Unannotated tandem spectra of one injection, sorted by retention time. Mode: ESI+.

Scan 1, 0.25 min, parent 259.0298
	86.1006; 22
	98.9884; 12
	104.1115; 46
	105.1136; 4
	125.0042; 100
	126.0076; 5
	129.0100; 4
	166.0660; 4
	184.0780; 77
	185.0816; 5

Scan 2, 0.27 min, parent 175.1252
	70.0708; 100
	98.0645; 16
	113.0745; 15
	114.0561; 6
	116.0754; 22
	119.0235; 9
	130.1022; 31
	131.0255; 8
	143.0211; 13
	161.0347; 6

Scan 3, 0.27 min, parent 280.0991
	86.1010; 12
	104.1107; 42
	131.0223; 11
	158.0355; 8
	161.0335; 20
	162.9965; 8
	176.0467; 9
	184.0179; 7
	221.0227; 100
	222.0246; 8

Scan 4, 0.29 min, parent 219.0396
	101.0132; 73
	111.0083; 15
	119.0234; 100
	129.0074; 76
	131.0230; 25
	137.0331; 26
	143.0225; 28
	147.0179; 91
	149.0160; 16
	161.0337; 30

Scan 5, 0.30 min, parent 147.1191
	67.0599; 3
	82.0706; 3
	84.0494; 45
	84.0856; 100
	85.0542; 3
	85.0879; 3
	87.0474; 5
	119.0279; 3
	130.0896; 3
	133.0376; 4

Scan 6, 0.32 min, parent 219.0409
	101.0132; 63
	119.0235; 92
	129.0077; 84
	131.0231; 23
	137.0336; 21
	143.0229; 24
	147.0181; 100
	148.0194; 12
	149.0165; 13
	161.0340; 25

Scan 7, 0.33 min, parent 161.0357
	85.0188; 50
	86.9968; 34
	103.0290; 62
	105.0080; 43
	115.0281; 43
	119.0236; 35
	121.0385; 63
	131.0231; 51
	133.0387; 100
	151.0495; 48

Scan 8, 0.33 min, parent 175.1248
	70.0706; 100
	84.9651; 36
	98.9797; 12
	101.0132; 17
	113.0126; 16
	116.0749; 20
	119.0235; 27
	130.1013; 21
	131.0221; 18
	149.0193; 12

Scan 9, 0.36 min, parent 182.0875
	91.0590; 100
	95.0540; 40
	105.0494; 12
	107.0539; 14
	109.0695; 7
	118.0698; 9
	119.0536; 68
	120.0568; 7
	123.0486; 51
	136.0800; 74

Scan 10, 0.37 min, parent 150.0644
	61.0166; 42
	68.9878; 22
	82.0192; 22
	84.0493; 100
	86.9971; 88
	105.0078; 92
	110.0387; 25
	123.0171; 48
	128.0235; 44
	135.0349; 38

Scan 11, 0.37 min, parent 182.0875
	91.0590; 100
	95.0542; 50
	105.0494; 14
	107.0532; 21
	118.0696; 9
	119.0533; 57
	123.0483; 47
	131.0235; 8
	136.0801; 73
	147.0483; 6

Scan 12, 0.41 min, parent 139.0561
	92.0290; 9
	93.0493; 100
	94.0461; 9
	95.0650; 12
	110.0387; 31
	119.0396; 42
	120.0407; 7
	121.0435; 60
	137.0500; 69
	139.0540; 16

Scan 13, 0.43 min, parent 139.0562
	82.0454; 11
	92.0302; 10
	93.0489; 100
	94.0463; 18
	95.0652; 17
	110.0390; 45
	119.0396; 47
	121.0439; 71
	137.0495; 99
	139.0535; 22

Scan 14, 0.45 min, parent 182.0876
	91.0590; 100
	92.0626; 5
	95.0539; 48
	105.0494; 14
	107.0536; 19
	118.0692; 9
	119.0536; 73
	123.0485; 56
	136.0797; 81
	147.0474; 7

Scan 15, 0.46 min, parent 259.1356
	84.0861; 100
	86.1018; 28
	114.0607; 12
	130.0544; 10
	132.1052; 12
	142.0538; 11
	168.1057; 23
	170.0863; 23
	195.1164; 58
	213.1274; 43

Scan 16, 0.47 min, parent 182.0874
	91.0592; 100
	95.0539; 41
	105.0492; 12
	107.0538; 20
	109.0695; 6
	118.0694; 8
	119.0537; 58
	123.0484; 48
	136.0799; 62
	147.0486; 7

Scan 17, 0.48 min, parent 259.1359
	84.0861; 100
	86.1015; 14
	125.0031; 9
	132.1047; 8
	142.0552; 13
	168.1061; 17
	170.0856; 18
	195.1162; 44
	213.1258; 32
	254.0543; 10

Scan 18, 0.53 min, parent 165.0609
	77.0446; 11
	84.9635; 9
	91.0594; 39
	95.0540; 100
	103.0576; 10
	105.0494; 55
	119.0533; 41
	120.0607; 6
	123.0483; 40
	149.0512; 6

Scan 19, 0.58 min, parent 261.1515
	84.0496; 15
	84.0856; 61
	86.1013; 100
	129.0069; 15
	130.0911; 14
	132.1062; 24
	147.0182; 22
	195.1150; 16
	246.0907; 15
	254.0562; 32

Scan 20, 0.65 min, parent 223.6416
	84.0862; 7
	106.0678; 3
	107.0519; 2
	116.0536; 12
	130.0908; 5
	134.0638; 25
	144.0488; 18
	162.0589; 100
	163.0633; 9
	164.0375; 9

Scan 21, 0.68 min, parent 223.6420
	84.0860; 6
	106.0696; 4
	116.0536; 15
	130.0906; 4
	134.0644; 23
	135.0662; 3
	144.0490; 17
	162.0589; 100
	163.0621; 10
	164.0382; 9

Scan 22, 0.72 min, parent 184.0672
	91.0588; 16
	97.9741; 10
	113.9684; 7
	119.0541; 10
	123.0471; 10
	136.0813; 14
	138.0595; 15
	148.0434; 100
	149.0470; 7
	166.0537; 9

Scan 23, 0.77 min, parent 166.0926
	77.0435; 4
	79.0595; 5
	91.0588; 7
	93.0745; 7
	95.0536; 4
	103.0587; 75
	104.0615; 5
	105.0492; 12
	120.0850; 100
	121.0882; 6

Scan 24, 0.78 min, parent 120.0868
	77.0440; 29
	91.0591; 48
	95.0537; 18
	102.0509; 6
	103.0587; 100
	104.0609; 13
	105.0490; 67
	106.0507; 5
	118.0701; 9
	120.0844; 17

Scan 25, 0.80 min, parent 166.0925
	77.0440; 4
	79.0595; 5
	91.0592; 8
	93.0746; 7
	95.0538; 5
	103.0588; 76
	104.0623; 5
	105.0494; 12
	120.0851; 100
	121.0881; 6

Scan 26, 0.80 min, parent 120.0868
	77.0439; 27
	91.0590; 47
	93.0608; 5
	95.0544; 33
	102.0508; 9
	103.0585; 100
	104.0617; 13
	105.0494; 72
	118.0699; 8
	120.0853; 19

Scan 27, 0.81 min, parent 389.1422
	103.0592; 2
	120.0850; 100
	121.0878; 10
	131.0535; 5
	149.0637; 6
	162.0582; 7
	166.0908; 60
	167.0939; 6

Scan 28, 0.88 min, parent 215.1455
	70.0704; 31
	72.0856; 17
	84.0865; 11
	103.0553; 5
	116.0750; 100

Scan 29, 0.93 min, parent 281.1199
	84.0859; 7
	103.0588; 10
	120.0854; 100
	121.0861; 8
	136.0796; 11
	146.0648; 5
	151.1278; 5
	165.0565; 4
	174.0591; 5
	235.1859; 8

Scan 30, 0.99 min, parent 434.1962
	127.0900; 20
	159.0613; 8
	169.1006; 46
	201.0729; 33
	257.1997; 9
	306.1334; 12
	323.1597; 18
	392.1816; 20
	416.1813; 9
	434.1915; 100

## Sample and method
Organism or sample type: Mus musculus
Mass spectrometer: impact
Study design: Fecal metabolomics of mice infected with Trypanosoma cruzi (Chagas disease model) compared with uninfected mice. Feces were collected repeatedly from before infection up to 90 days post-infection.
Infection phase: post
Method: LC-MS C18 positive ESI, maXis Impact
Time: day 3 post-infection
Extract: 50% methanol
Latitude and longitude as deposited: 32.84 N, 117.26 W
Treatment: uninfected control
Material: feces
Health: healthy
MassIVE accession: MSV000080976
